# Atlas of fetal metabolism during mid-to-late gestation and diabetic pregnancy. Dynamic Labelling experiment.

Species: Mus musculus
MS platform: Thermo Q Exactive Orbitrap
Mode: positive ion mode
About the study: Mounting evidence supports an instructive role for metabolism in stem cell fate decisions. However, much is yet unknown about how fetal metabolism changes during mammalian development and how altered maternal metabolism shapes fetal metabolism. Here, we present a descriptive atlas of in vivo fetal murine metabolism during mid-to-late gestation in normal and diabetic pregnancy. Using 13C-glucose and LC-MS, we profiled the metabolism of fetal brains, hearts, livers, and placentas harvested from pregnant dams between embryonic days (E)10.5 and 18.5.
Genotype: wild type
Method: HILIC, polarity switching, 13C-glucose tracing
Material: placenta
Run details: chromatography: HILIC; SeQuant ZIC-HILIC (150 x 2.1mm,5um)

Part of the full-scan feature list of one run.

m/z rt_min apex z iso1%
161.128 9.64 1.1e4 - -
260.196 9.69 5.5e4 1 9
221.149 9.69 5.3e4 - -
140.994 9.69 4.9e4 - -
208.982 9.69 4.1e4 - -
146.117 9.69 2.4e4 - -
190.010 9.69 1.9e4 - -
538.165 9.69 1.4e4 - -
426.006 9.69 1.3e4 - -
143.001 9.69 1.2e4 - -
211.992 9.69 1.0e4 - -
248.076 9.75 6.1e4 - -
148.060 9.75 6.1e4 - -
327.078 9.75 5.2e4 - -
262.050 9.75 4.0e4 - -
305.097 9.75 4.0e4 - -
238.037 9.75 3.8e4 - -
308.090 9.75 3.6e4 1 21
853.054 9.75 3.1e4 - -
338.340 9.75 3.0e4 1 19
258.109 9.75 3.0e4 - -
190.107 9.75 2.8e4 - -
339.058 9.75 1.7e4 - -
212.078 9.75 1.5e4 - -
423.181 9.75 1.3e4 - -
158.912 9.75 1.2e4 - -
196.080 9.75 1.2e4 - -
157.097 9.75 8.2e3 - -
218.110 9.75 8.1e3 - -
176.128 9.75 7.0e3 - -
141.065 9.75 6.0e3 - -
240.170 9.75 5.1e3 - -
153.065 9.75 4.3e3 - -
733.106 9.81 8.2e4 1 27
444.030 9.81 8.1e4 - -
711.123 9.81 7.9e4 1 29
755.087 9.81 7.1e4 1 27
651.113 9.81 6.4e4 - -
213.094 9.81 5.3e4 - -
275.566 9.81 4.1e4 - -
590.087 9.81 4.1e4 1 23
298.569 9.81 3.8e4 - -
70.570 9.81 3.7e4 - -
348.069 9.81 3.1e4 - -
892.286 9.81 2.8e4 - -
777.069 9.81 2.5e4 - -
269.566 9.81 2.3e4 - -
279.092 9.81 2.1e4 - -
185.076 9.81 2.0e4 - -
228.195 9.81 1.9e4 - -
154.086 9.81 1.7e4 - -
112.116 9.81 1.6e4 - -
122.081 9.81 1.4e4 - -
667.079 9.81 1.3e4 - -
466.012 9.81 1.2e4 - -
158.081 9.81 1.1e4 - -
84.045 9.81 1.1e4 - -
222.112 9.81 1.1e4 - -
290.268 9.81 1.1e4 - -
799.052 9.81 1.0e4 - -
870.304 9.81 9.3e3 - -
897.018 9.81 7.3e3 - -
462.144 9.81 7.3e3 - -
143.081 9.81 7.2e3 - -
113.118 9.81 6.7e3 - -
258.278 9.81 6.5e3 - -
180.101 9.81 6.4e3 - -
283.174 9.81 5.9e3 - -
150.112 9.81 5.7e3 - -
170.128 9.81 5.5e3 - -
153.102 9.81 5.4e3 - -
225.123 9.81 4.9e3 - -
276.195 9.86 8.1e4 1 22
679.102 9.86 4.4e4 1 15
315.078 9.86 4.0e4 - -
277.102 9.86 3.8e4 - -
313.063 9.86 3.7e4 - -
212.108 9.86 2.9e4 - -
142.086 9.86 2.9e4 - -
484.275 9.86 2.7e4 - -
159.112 9.86 2.6e4 - -
259.091 9.86 2.6e4 - -
669.075 9.86 2.1e4 - -
875.036 9.86 1.8e4 - -
329.037 9.86 1.7e4 - -
240.141 9.86 1.7e4 - -
578.118 9.86 1.1e4 - -
701.083 9.86 1.1e4 - -
612.069 9.86 1.1e4 - -
228.122 9.86 9.1e3 - -
226.179 9.86 7.9e3 - -
433.329 9.86 7.9e3 - -
147.080 9.86 7.6e3 - -
146.081 9.86 7.0e3 - -
226.107 9.86 6.7e3 - -
96.089 9.86 6.5e3 - -
256.262 9.86 6.3e3 - -
245.149 9.86 6.2e3 - -
166.107 9.86 6.2e3 - -
536.162 9.86 6.2e3 - -
234.184 9.86 6.0e3 - -
154.044 9.86 6.0e3 - -
242.157 9.86 5.6e3 - -
135.116 9.86 5.2e3 - -
140.107 9.86 5.2e3 - -
168.065 9.86 5.1e3 - -
344.227 9.86 5.0e3 - -
369.022 9.86 4.7e3 - -
382.199 9.86 4.6e3 - -
846.305 9.91 5.1e4 1 40
278.571 9.91 4.8e4 - -
263.086 9.91 4.3e4 - -
400.144 9.91 4.2e4 - -
829.278 9.91 4.0e4 1 32
190.049 9.91 3.8e4 - -
851.260 9.91 3.7e4 1 34
134.044 9.91 3.2e4 - -
112.116 9.91 2.8e4 - -
168.068 9.91 2.2e4 - -
562.195 9.91 2.0e4 - -
183.964 9.91 1.7e4 - -
112.108 9.91 1.4e4 - -
278.861 9.91 1.2e4 - -
831.073 9.91 1.2e4 - -
664.134 9.91 1.2e4 - -
291.081 9.91 1.1e4 - -
112.076 9.91 9.5e3 - -
212.061 9.91 8.5e3 - -
220.132 9.91 7.8e3 - -
220.915 9.91 6.2e3 - -
186.076 9.91 4.6e3 - -
262.887 9.97 6.9e4 - -
284.869 9.97 3.9e4 - -
245.076 9.97 3.1e4 - -
355.017 9.97 3.1e4 - -
204.912 9.97 2.8e4 - -
180.894 9.97 2.0e4 - -
354.025 9.97 1.6e4 - -
306.850 9.97 1.5e4 - -
220.886 9.97 7.3e3 - -
130.086 10.03 3.1e4 - -
249.070 10.03 1.4e4 - -
284.878 10.03 1.2e4 - -
386.230 10.03 1.1e4 - -
130.122 10.03 8.7e3 - -
285.068 10.03 7.0e3 - -
227.115 10.08 2.5e4 - -
204.922 10.08 5.2e3 - -
120.966 10.08 4.5e3 - -
232.040 10.08 3.7e3 - -
280.262 10.08 3.5e3 - -
284.042 10.08 2.9e3 - -
170.081 10.08 2.7e3 - -
164.930 10.14 8.0e4 - -
142.948 10.14 5.1e4 - -
186.911 10.14 3.8e4 - -
226.903 10.14 2.5e4 - -
242.906 10.14 1.2e4 - -
112.109 10.14 1.1e4 - -
180.903 10.14 1.1e4 - -
124.937 10.14 9.6e3 - -
266.896 10.14 9.1e3 - -
207.971 10.14 7.9e3 - -
262.906 10.14 6.7e3 - -
284.887 10.14 6.3e3 - -
202.885 10.14 6.2e3 - -
264.888 10.14 5.5e3 - -
246.921 10.14 4.3e3 - -
160.901 10.14 4.1e3 - -
292.875 10.14 3.9e3 - -
338.029 10.19 2.0e4 - -
340.881 10.19 9.7e3 - -
421.171 10.19 5.2e3 - -
212.953 10.19 5.0e3 - -
332.867 10.19 4.7e3 - -
244.869 10.19 3.3e3 - -
115.050 10.19 3.0e3 - -
234.066 10.25 5.8e3 - -
360.011 10.25 4.8e3 - -
203.052 10.25 3.2e3 - -
137.071 10.25 3.1e3 - -
171.101 10.25 2.9e3 - -
628.064 10.31 5.5e4 1 28
650.045 10.31 3.4e4 1 30
612.102 10.31 2.8e4 - -
209.068 10.31 2.7e4 - -
445.163 10.31 2.5e4 1 17
609.092 10.31 2.3e4 1 31
672.027 10.31 1.8e4 1 27
634.084 10.31 1.1e4 - -
631.073 10.31 7.8e3 - -
656.065 10.31 6.9e3 - -
694.009 10.31 6.7e3 - -
234.064 10.31 6.2e3 - -
160.966 10.31 5.3e3 - -
653.055 10.31 4.7e3 - -
250.092 10.31 3.6e3 - -
250.999 10.31 3.2e3 - -
110.105 10.31 2.7e3 - -
193.094 10.36 7.6e4 1 9
466.011 10.36 5.0e4 1 12
188.115 10.36 4.4e4 - -
375.222 10.36 3.8e4 - -
487.994 10.36 2.3e4 - -
152.056 10.36 2.2e4 - -
212.081 10.36 1.6e4 - -
509.975 10.36 1.3e4 - -
354.209 10.36 3.2e3 - -
506.956 10.42 3.0e4 - -
528.938 10.42 2.3e4 - -
502.000 10.42 2.1e4 - -
102.128 10.42 2.1e4 - -
550.919 10.42 1.3e4 - -
572.902 10.42 5.7e3 - -
262.143 10.42 3.3e3 - -
452.319 10.42 3.1e3 - -
362.022 10.42 2.9e3 - -
138.066 10.48 3.0e3 - -
537.097 10.54 2.6e4 - -
112.116 10.54 1.3e4 - -
191.113 10.54 5.3e3 - -
209.059 10.54 3.4e3 - -
136.112 10.54 2.3e3 - -
205.129 10.60 7.5e4 - -
154.969 10.60 2.5e4 - -
306.074 10.60 1.6e4 - -
328.056 10.60 1.4e4 - -
356.955 10.60 1.1e4 - -
378.937 10.60 7.0e3 - -
234.088 10.60 6.4e3 - -
296.935 10.60 5.5e3 - -
173.103 10.60 5.0e3 - -
156.149 10.60 4.2e3 - -
141.102 10.60 3.4e3 - -
276.154 10.60 3.0e3 - -
223.168 10.60 2.8e3 - -
258.979 10.65 6.4e4 1 19
483.990 10.65 3.7e4 - -
280.961 10.65 2.6e4 1 27
230.989 10.65 2.5e4 - -
252.971 10.65 2.0e4 - -
451.005 10.65 1.9e4 - -
210.060 10.65 1.4e4 - -
472.987 10.65 1.1e4 - -
147.028 10.65 1.1e4 - -
448.084 10.65 1.0e4 - -
320.953 10.65 9.7e3 - -
274.953 10.65 9.4e3 - -
505.972 10.65 9.3e3 - -
219.029 10.65 8.9e3 - -
132.987 10.65 8.5e3 - -
527.953 10.65 7.6e3 - -
129.018 10.65 6.0e3 - -
386.924 10.65 6.0e3 - -
340.970 10.65 5.1e3 - -
139.002 10.65 5.0e3 - -
243.025 10.65 4.9e3 - -
111.008 10.65 3.4e3 - -
172.169 10.65 3.2e3 - -
129.091 10.65 3.0e3 - -
189.123 10.65 2.9e3 - -
73.065 10.65 2.7e3 - -
99.044 10.65 2.6e3 - -
193.034 10.70 9.5e3 - -
227.200 10.70 3.2e3 - -
186.185 10.70 3.0e3 - -
120.055 10.70 3.0e3 - -
332.184 10.70 2.8e3 - -
328.074 10.76 3.1e4 - -
148.060 10.76 1.2e4 - -
97.076 10.76 3.8e3 - -
109.076 10.81 6.6e4 1 6
371.603 10.81 4.6e4 2 25
742.198 10.81 3.3e4 1 30
362.983 10.81 2.8e4 - -
341.002 10.81 2.3e4 - -
306.092 10.81 2.1e4 - -
326.001 10.81 1.8e4 - -
329.012 10.81 1.6e4 - -
384.965 10.81 1.6e4 - -
263.086 10.81 1.3e4 - -
764.180 10.81 9.6e3 - -
365.993 10.81 6.1e3 - -
127.039 10.81 4.2e3 - -
123.964 10.81 2.4e3 - -
266.965 10.87 3.7e4 - -
406.947 10.87 1.3e4 - -
617.104 10.87 1.1e4 - -
556.099 10.87 8.5e3 - -
269.975 10.87 5.9e3 - -
168.989 10.87 5.7e3 - -
639.084 10.87 3.4e3 - -
149.117 10.87 2.9e3 - -
186.159 10.92 1.2e4 - -
288.947 10.92 1.1e4 - -
310.929 10.92 7.9e3 - -
332.911 10.92 6.0e3 - -
203.138 10.92 4.0e3 - -
354.892 10.92 2.7e3 - -
112.108 10.98 1.2e4 - -
184.919 10.98 5.8e3 - -
115.123 10.98 5.2e3 - -
171.100 10.98 3.2e3 - -
445.118 10.98 2.9e3 - -
240.917 10.98 2.7e3 - -
204.147 11.03 1.3e4 - -
158.128 11.03 8.7e3 - -
466.110 11.03 5.9e3 - -
204.922 11.03 4.8e3 - -
284.887 11.03 4.2e3 - -
304.880 11.03 3.1e3 - -
163.038 11.03 3.0e3 - -
204.912 11.09 2.8e3 - -
187.096 11.09 2.4e3 - -
423.959 11.09 2.4e3 - -
324.898 11.09 2.2e3 - -
202.885 11.14 5.0e3 - -
306.869 11.14 3.1e3 - -
247.964 11.14 2.9e3 - -
266.896 11.20 8.9e3 - -
122.027 11.20 6.7e3 - -
124.112 11.20 4.3e3 - -
356.854 11.20 4.1e3 - -
218.149 11.20 3.5e3 - -
208.938 11.20 2.6e3 - -
301.151 11.26 2.2e4 - -
459.615 11.26 1.9e4 - -
250.037 11.26 9.6e3 - -
140.037 11.26 4.9e3 - -
388.252 11.26 2.8e3 - -
186.076 11.26 2.4e3 - -
213.120 11.31 9.8e3 - -
163.107 11.31 5.2e3 - -
444.268 11.31 4.7e3 - -
217.053 11.31 3.7e3 - -
115.086 11.38 6.1e4 1 7
405.007 11.38 2.3e4 - -
499.078 11.38 2.0e4 - -
279.685 11.38 1.9e4 2 36
155.078 11.38 1.3e4 - -
184.888 11.38 9.2e3 - -
177.060 11.38 8.5e3 - -
603.020 11.38 8.4e3 - -
598.065 11.38 8.0e3 - -
521.060 11.38 6.9e3 - -
625.002 11.38 6.6e3 - -
224.880 11.38 5.6e3 - -
70.066 11.38 5.4e3 - -
162.906 11.38 3.4e3 - -
282.870 11.38 2.6e3 - -
131.081 11.38 2.5e3 - -
523.995 11.43 7.8e4 1 13
545.977 11.43 2.0e4 - -
567.959 11.43 1.7e4 - -
589.941 11.43 1.0e4 - -
116.107 11.43 8.4e3 - -
611.923 11.43 5.8e3 - -
212.127 11.43 3.4e3 - -
145.133 11.49 1.1e4 - -
239.113 11.49 9.3e3 - -
243.935 11.49 3.1e3 - -
124.087 11.49 3.1e3 - -
659.822 11.49 2.6e3 - -
81.045 11.49 2.5e3 - -
406.221 11.49 2.1e3 - -
143.039 11.55 4.5e4 - -
341.002 11.55 1.5e4 - -
362.983 11.55 8.3e3 - -
160.901 11.55 5.0e3 - -
346.879 11.55 4.3e3 - -
227.200 11.55 3.1e3 - -
130.122 11.55 2.8e3 - -
250.999 11.55 2.8e3 - -
84.081 11.61 5.1e3 - -
262.906 11.61 3.7e3 - -
123.964 11.61 2.4e3 - -
220.924 11.67 1.4e4 - -
288.227 11.67 1.4e4 - -
350.227 11.67 8.4e3 - -
215.076 11.67 6.5e3 - -
146.925 11.67 5.4e3 - -
242.877 11.67 5.1e3 - -
398.838 11.67 3.9e3 - -
80.948 11.67 3.6e3 - -
262.142 11.67 2.8e3 - -
356.247 11.67 2.7e3 - -
137.071 11.67 2.6e3 - -
189.150 11.72 1.5e4 - -
175.144 11.72 1.2e4 - -
233.149 11.72 8.5e3 - -
140.959 11.72 7.3e3 - -
332.867 11.72 6.6e3 - -
292.875 11.72 6.0e3 - -
128.958 11.72 2.7e3 - -
228.005 11.72 2.7e3 - -
621.440 11.72 2.6e3 - -
159.076 11.72 2.2e3 - -
130.086 11.78 7.6e4 1 6
144.927 11.78 7.0e4 - -
226.903 11.78 2.1e4 - -
